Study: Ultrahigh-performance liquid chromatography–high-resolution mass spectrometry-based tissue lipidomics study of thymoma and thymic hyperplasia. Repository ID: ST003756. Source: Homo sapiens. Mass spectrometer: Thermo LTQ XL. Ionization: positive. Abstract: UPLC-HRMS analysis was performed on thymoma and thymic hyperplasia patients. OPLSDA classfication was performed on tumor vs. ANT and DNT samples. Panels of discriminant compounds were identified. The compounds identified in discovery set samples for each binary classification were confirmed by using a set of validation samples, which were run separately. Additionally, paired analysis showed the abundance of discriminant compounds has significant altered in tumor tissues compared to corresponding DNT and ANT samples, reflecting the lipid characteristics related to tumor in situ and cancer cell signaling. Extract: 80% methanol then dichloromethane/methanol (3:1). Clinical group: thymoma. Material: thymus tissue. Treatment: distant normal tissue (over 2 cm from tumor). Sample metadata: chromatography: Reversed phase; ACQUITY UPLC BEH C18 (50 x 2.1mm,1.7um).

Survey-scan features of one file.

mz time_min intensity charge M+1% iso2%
404.313 16.12 5.9e3 - - -
1181.000 16.12 5.7e3 - - -
384.295 16.12 4.2e3 - - -
939.740 16.12 4.1e3 - - -
384.397 16.12 4.0e3 - - -
337.330 16.12 4.0e3 - - -
779.694 16.14 8.8e3 - - -
821.724 16.14 6.8e3 - - -
296.259 16.14 6.4e3 - - -
724.717 16.14 5.5e3 - - -
878.780 16.14 5.3e3 - - -
450.318 16.14 4.9e3 - - -
615.742 16.14 4.8e3 - - -
876.803 16.14 4.6e3 - - -
883.758 16.16 4.2e3 - - -
822.755 16.16 4.2e3 - - -
849.694 16.17 4.3e4 1 44 -
865.668 16.17 3.1e4 1 43 -
874.776 16.17 1.5e4 - - -
741.678 16.17 1.3e4 1 38 -
429.373 16.17 9.5e3 - - -
429.418 16.17 8.3e3 - - -
429.394 16.17 7.8e3 - - -
385.361 16.17 7.7e3 - - -
385.342 16.17 6.7e3 - - -
795.711 16.17 6.3e3 - - -
132.065 16.17 4.1e3 - - -
893.798 16.19 3.7e4 - - -
920.827 16.19 2.3e4 - - -
198.084 16.19 1.8e4 - - -
894.813 16.19 1.5e4 - - -
866.780 16.19 1.4e4 - - -
897.725 16.19 8.5e3 - - -
429.420 16.19 6.2e3 - - -
123.091 16.19 5.4e3 - - -
460.268 16.19 4.7e3 - - -
618.467 16.19 4.6e3 - - -
199.959 16.20 1.1e4 - - -
938.790 16.20 9.0e3 1 71 -
338.331 16.20 8.6e3 - - -
139.058 16.20 7.4e3 - - -
799.827 16.20 6.7e3 - - -
936.821 16.20 4.7e3 - - -
339.338 16.20 4.6e3 - - -
939.810 16.20 4.3e3 - - -
897.803 16.22 1.8e4 - - -
946.842 16.22 9.3e3 - - -
847.740 16.22 6.9e3 - - -
913.725 16.22 6.7e3 - - -
1068.842 16.22 4.0e3 - - -
891.683 16.24 5.3e4 1 60 -
102.757 16.24 1.8e4 3 18 -
921.829 16.24 1.5e4 - - -
941.698 16.24 9.5e3 1 64 -
867.782 16.24 7.8e3 - - -
616.077 16.24 5.6e3 - - -
224.196 16.24 4.9e3 - - -
664.457 16.24 4.4e3 - - -
1068.347 16.25 2.1e4 1 87 80
754.690 16.25 2.0e4 - - -
894.801 16.25 1.3e4 - - -
121.125 16.25 9.0e3 - - -
896.681 16.25 7.1e3 - - -
250.972 16.25 6.9e3 - - -
896.857 16.25 6.7e3 - - -
940.795 16.25 6.6e3 - - -
925.723 16.25 6.4e3 - - -
330.264 16.25 5.1e3 - - -
241.595 16.25 4.5e3 - - -
974.820 16.27 9.0e3 1 97 -
334.112 16.27 6.4e3 - - -
174.128 16.27 5.9e3 - - -
171.067 16.27 4.8e3 - - -
951.739 16.27 4.4e3 1 69 -
947.844 16.28 8.1e3 1 71 -
408.336 16.28 4.9e3 - - -
573.445 16.28 4.2e3 - - -
328.285 16.28 4.1e3 - - -
198.081 16.30 1.9e4 - - -
429.500 16.30 7.5e3 - - -
799.843 16.30 7.0e3 - - -
791.676 16.30 4.9e3 - - -
265.144 16.30 4.8e3 - - -
1041.820 16.30 4.0e3 - - -
172.097 16.30 4.0e3 - - -
684.203 16.30 4.0e3 - - -
892.796 16.31 5.6e4 - - -
832.739 16.31 3.3e4 1 61 -
338.328 16.31 1.4e4 - - -
268.076 16.31 1.3e4 - - -
804.780 16.31 1.1e4 - - -
755.694 16.31 1.0e4 - - -
805.783 16.31 9.7e3 - - -
437.345 16.31 6.2e3 - - -
920.710 16.31 5.9e3 - - -
630.418 16.31 5.8e3 - - -
275.278 16.31 5.5e3 - - -
445.367 16.31 4.1e3 - - -
228.990 16.31 4.1e3 - - -
780.707 16.33 5.3e4 1 59 -
236.113 16.33 1.3e4 - - -
863.710 16.33 7.7e3 - - -
785.662 16.33 6.1e3 - - -
116.107 16.33 5.5e3 - - -
884.769 16.35 4.2e4 - - -
485.467 16.35 2.2e4 - - -
443.420 16.35 1.5e4 - - -
244.191 16.35 1.0e4 - - -
176.107 16.35 6.3e3 - - -
913.802 16.35 6.0e3 - - -
972.802 16.35 5.0e3 - - -
886.765 16.35 4.3e3 - - -
284.296 16.35 4.3e3 - - -
429.376 16.36 8.0e3 - - -
384.312 16.36 5.5e3 - - -
927.739 16.38 2.2e4 1 83 31
102.645 16.38 1.4e4 - - -
700.625 16.38 8.4e3 - - -
969.731 16.38 6.8e3 - - -
384.383 16.38 6.4e3 - - -
280.264 16.38 5.2e3 - - -
808.750 16.38 5.1e3 - - -
116.081 16.38 4.6e3 - - -
950.816 16.39 5.2e4 1 63 20
102.534 16.39 3.6e4 - - -
885.773 16.39 2.4e4 - - -
943.713 16.39 2.3e4 1 58 27
953.753 16.39 9.6e3 - - -
811.678 16.39 5.9e3 - - -
797.743 16.39 5.4e3 - - -
841.668 16.42 2.5e4 1 59 -
799.678 16.42 1.7e4 1 55 -
1142.367 16.42 1.4e4 1 73 96
815.651 16.42 1.2e4 1 52 -
922.827 16.42 7.2e3 - - -
384.378 16.42 6.6e3 - - -
645.428 16.42 5.0e3 - - -
1184.025 16.42 4.8e3 - - -
768.707 16.44 5.6e4 - - -
867.684 16.44 4.3e4 1 48 -
825.693 16.44 3.9e4 1 49 18
876.795 16.44 2.1e4 - - -
401.373 16.46 6.1e3 - - -
426.321 16.46 5.5e3 - - -
888.777 16.46 5.3e3 - - -
1044.840 16.47 1.1e4 - - -
1187.053 16.47 1.0e4 - - -
211.692 16.47 7.7e3 - - -
873.807 16.49 4.9e4 1 58 -
901.826 16.49 3.2e4 - - -
914.791 16.49 2.1e4 1 49 -
950.802 16.49 1.7e4 - - -
894.811 16.49 1.6e4 1 52 -
940.828 16.49 1.0e4 - - -
380.316 16.49 7.1e3 - - -
199.968 16.49 5.2e3 - - -
190.887 16.49 5.2e3 - - -
846.734 16.50 4.5e4 - - -
218.196 16.50 2.6e4 - - -
199.960 16.50 2.5e4 - - -
384.336 16.50 2.5e4 1 31 -
224.700 16.50 2.0e4 - - -
929.823 16.50 1.8e4 - - -
218.446 16.50 1.6e4 - - -
899.722 16.50 1.5e4 - - -
429.494 16.50 1.5e4 - - -
799.830 16.50 1.3e4 - - -
873.876 16.50 1.2e4 - - -
224.950 16.50 1.1e4 - - -
873.603 16.50 1.1e4 - - -
856.746 16.50 1.0e4 - - -
360.362 16.50 9.9e3 - - -
241.592 16.50 8.7e3 - - -
413.382 16.50 7.5e3 - - -
792.300 16.50 6.5e3 - - -
198.077 16.52 3.6e4 - - -
873.832 16.52 3.5e4 - - -
100.202 16.52 3.2e4 - - -
769.710 16.52 3.1e4 1 28 -
873.710 16.52 2.5e4 - - -
903.808 16.52 2.5e4 - - -
942.809 16.52 1.6e4 1 44 -
384.364 16.52 1.4e4 - - -
910.785 16.52 1.1e4 1 87 -
846.815 16.52 1.1e4 - - -
618.474 16.52 9.9e3 - - -
339.337 16.52 8.5e3 - - -
315.550 16.52 8.1e3 - - -
103.093 16.52 7.3e3 - - -
916.796 16.53 1.9e4 - - -
1043.836 16.53 1.1e4 - - -
956.865 16.53 1.0e4 1 76 -
929.798 16.53 7.6e3 - - -
882.759 16.53 7.6e3 - - -
198.159 16.53 7.6e3 - - -
928.742 16.53 7.4e3 - - -
955.854 16.53 7.3e3 - - -
855.749 16.53 7.2e3 - - -
139.058 16.53 6.6e3 - - -
213.005 16.53 5.5e3 - - -
872.917 16.55 1.3e4 1 44 -
898.936 16.55 9.9e3 - - -
901.726 16.55 6.8e3 - - -
172.133 16.55 6.6e3 - - -
237.113 16.55 5.9e3 - - -
198.079 16.56 2.9e4 - - -
810.753 16.56 1.1e4 - - -
1069.852 16.56 9.2e3 1 102 -
1188.054 16.56 5.7e3 - - -
940.807 16.58 1.1e4 - - -
238.095 16.58 7.4e3 - - -
941.832 16.58 6.0e3 - - -
384.370 16.59 9.8e3 - - -
599.471 16.59 6.2e3 - - -
413.266 16.59 5.4e3 - - -
429.376 16.59 4.6e3 - - -
914.816 16.61 2.2e4 1 74 -
863.791 16.61 1.1e4 - - -
486.470 16.61 8.2e3 - - -
146.081 16.61 8.1e3 - - -
429.392 16.61 7.3e3 - - -
573.445 16.61 5.5e3 - - -
480.415 16.61 5.2e3 - - -
401.373 16.61 4.6e3 - - -
898.868 16.62 1.1e4 - - -
881.701 16.62 1.0e4 1 46 -
865.727 16.62 9.3e3 - - -
630.420 16.62 7.6e3 - - -
780.635 16.62 6.6e3 - - -
380.316 16.62 6.5e3 - - -
384.376 16.62 6.5e3 - - -
912.800 16.64 2.1e4 1 80 -
976.831 16.64 1.6e4 1 72 -
891.741 16.64 1.0e4 - - -
434.323 16.64 8.5e3 - - -
866.731 16.64 8.3e3 - - -
334.112 16.64 6.1e3 - - -
458.439 16.64 5.7e3 - - -
144.065 16.64 5.4e3 - - -
855.686 16.64 5.3e3 - - -
505.437 16.64 5.2e3 - - -
814.698 16.64 4.9e3 - - -
102.757 16.65 5.4e4 - - -
929.755 16.65 3.5e4 1 48 -
102.869 16.65 2.9e4 - - -
945.729 16.65 1.9e4 1 71 -
954.842 16.65 1.1e4 - - -
847.786 16.65 9.8e3 - - -
839.709 16.65 8.7e3 1 51 -
971.746 16.65 8.2e3 - - -
955.770 16.65 7.1e3 1 73 -
239.147 16.65 4.4e3 - - -
978.846 16.67 1.6e4 1 58 -
230.175 16.67 1.2e4 - - -
104.115 16.67 1.1e4 - - -
385.340 16.68 9.2e3 - - -
813.696 16.68 7.5e3 - - -
966.303 16.68 7.2e3 - - -
939.818 16.68 6.3e3 - - -
829.670 16.68 5.7e3 - - -
682.487 16.68 4.8e3 - - -
265.144 16.68 4.5e3 - - -
100.202 16.70 5.5e4 - - -
332.331 16.70 8.3e3 - - -
948.855 16.70 5.6e3 - - -
827.710 16.71 2.0e4 1 56 -
384.335 16.73 4.0e4 - - -
869.701 16.73 3.7e4 1 54 -
822.733 16.73 1.3e4 - - -
385.360 16.73 6.8e3 - - -
368.425 16.73 5.6e3 - - -
901.734 16.74 1.9e4 - - -
848.839 16.74 1.5e4 - - -
843.684 16.74 1.5e4 - - -
900.691 16.74 1.3e4 - - -
943.845 16.74 1.1e4 - - -
339.332 16.74 9.7e3 - - -
881.746 16.76 5.0e4 - - -
198.079 16.76 4.8e4 - - -
918.811 16.76 2.5e4 1 60 -
875.941 16.76 1.8e4 - - -
952.817 16.76 1.6e4 - - -
917.809 16.76 1.4e4 - - -
180.102 16.76 1.1e4 - - -
792.305 16.76 9.8e3 - - -
945.829 16.76 8.4e3 - - -
283.353 16.76 6.5e3 - - -
429.340 16.76 6.1e3 - - -
384.385 16.76 5.4e3 - - -
212.447 16.76 5.3e3 - - -
218.700 16.77 4.7e4 - - -
338.333 16.77 3.1e4 1 37 -
905.824 16.77 2.7e4 - - -
225.203 16.77 2.7e4 2 20 -
875.917 16.77 2.6e4 - - -
199.956 16.77 2.4e4 - - -
273.494 16.77 2.4e4 - - -
384.330 16.77 2.3e4 - - -
901.882 16.77 2.2e4 - - -
923.738 16.77 2.2e4 - - -
875.896 16.77 2.1e4 - - -
799.827 16.77 1.8e4 - - -
857.763 16.77 1.7e4 - - -
901.900 16.77 1.6e4 - - -
225.454 16.77 1.4e4 - - -
197.998 16.77 1.0e4 - - -
221.916 16.77 9.8e3 - - -
222.039 16.77 8.4e3 - - -
901.843 16.79 5.5e4 1 46 81
198.077 16.79 4.7e4 - - -
218.950 16.79 2.5e4 - - -
874.578 16.79 1.8e4 3 192 -
275.212 16.79 1.5e4 - - -
218.825 16.79 1.2e4 - - -
942.846 16.79 1.2e4 - - -
432.238 16.79 1.1e4 - - -
212.196 16.79 1.1e4 - - -
883.774 16.79 1.0e4 - - -
198.159 16.79 9.5e3 - - -
426.321 16.79 9.1e3 - - -
874.880 16.80 5.1e4 1 57 37
900.867 16.80 3.8e4 - - -
848.747 16.80 3.7e4 - - -
199.961 16.80 3.6e4 - - -
874.636 16.80 3.2e4 3 86 -
907.761 16.80 2.9e4 - - -
338.328 16.80 2.8e4 - - -
849.805 16.80 2.5e4 - - -
875.934 16.80 1.8e4 - - -
852.781 16.80 1.8e4 - - -
875.167 16.80 1.6e4 - - -
958.879 16.80 1.5e4 1 80 -
900.952 16.80 1.4e4 - - -
944.826 16.80 1.4e4 - - -
875.148 16.80 1.3e4 2 105 -
601.493 16.80 1.0e4 - - -
848.866 16.80 1.0e4 - - -
158.081 16.80 9.1e3 - - -
429.391 16.80 8.3e3 - - -
114.091 16.80 6.4e3 - - -
874.908 16.82 3.2e4 1 79 -
428.337 16.82 2.6e4 - - -
900.923 16.82 1.7e4 - - -
856.776 16.82 1.7e4 1 71 -
966.340 16.82 1.5e4 - - -
917.830 16.82 1.3e4 - - -
445.400 16.82 9.7e3 - - -
938.817 16.82 7.7e3 - - -
900.892 16.83 2.2e4 1 88 -
916.807 16.83 2.2e4 - - -
1045.853 16.83 1.6e4 1 95 -
942.823 16.83 1.1e4 - - -
875.509 16.83 1.0e4 - - -
947.745 16.83 9.8e3 1 93 -
920.859 16.83 9.6e3 - - -
721.557 16.83 9.1e3 - - -
601.471 16.83 8.0e3 - - -
577.485 16.83 7.9e3 - - -
199.908 16.83 5.6e3 - - -
199.958 16.85 3.1e4 - - -
875.712 16.85 2.2e4 - - -
931.772 16.85 1.4e4 - - -
413.381 16.85 1.3e4 - - -
601.483 16.85 9.8e3 - - -
882.749 16.85 9.3e3 - - -
275.278 16.85 8.8e3 - - -
102.981 16.86 4.4e4 - - -
874.961 16.86 1.4e4 - - -
979.850 16.86 1.3e4 - - -
709.515 16.86 5.7e3 - - -
103.093 16.88 1.4e4 - - -
615.743 16.88 9.1e3 - - -
917.833 16.89 2.9e4 1 25 -
199.956 16.89 2.1e4 - - -
874.911 16.89 1.6e4 - - -
930.809 16.89 5.3e3 - - -
914.815 16.91 5.6e4 1 54 -
874.711 16.91 2.2e4 - - -
769.692 16.91 7.6e3 - - -
176.107 16.91 6.9e3 - - -
126.055 16.91 6.3e3 - - -
858.760 16.91 6.0e3 - - -
868.745 16.91 5.9e3 - - -
195.123 16.91 5.5e3 - - -
815.710 16.91 4.5e3 - - -
893.755 16.92 1.2e4 1 67 -
909.730 16.92 7.8e3 - - -
429.418 16.92 6.3e3 - - -
238.095 16.92 5.8e3 - - -
614.573 16.92 5.2e3 - - -
922.794 16.94 8.8e3 - - -
334.112 16.94 6.1e3 - - -
324.217 16.94 6.0e3 - - -
436.341 16.95 8.0e3 - - -
453.387 16.95 6.2e3 - - -
981.868 16.95 6.1e3 - - -
133.105 16.95 5.8e3 - - -
601.450 16.95 5.8e3 - - -
940.833 16.95 5.5e3 - - -
111.091 16.95 5.1e3 - - -
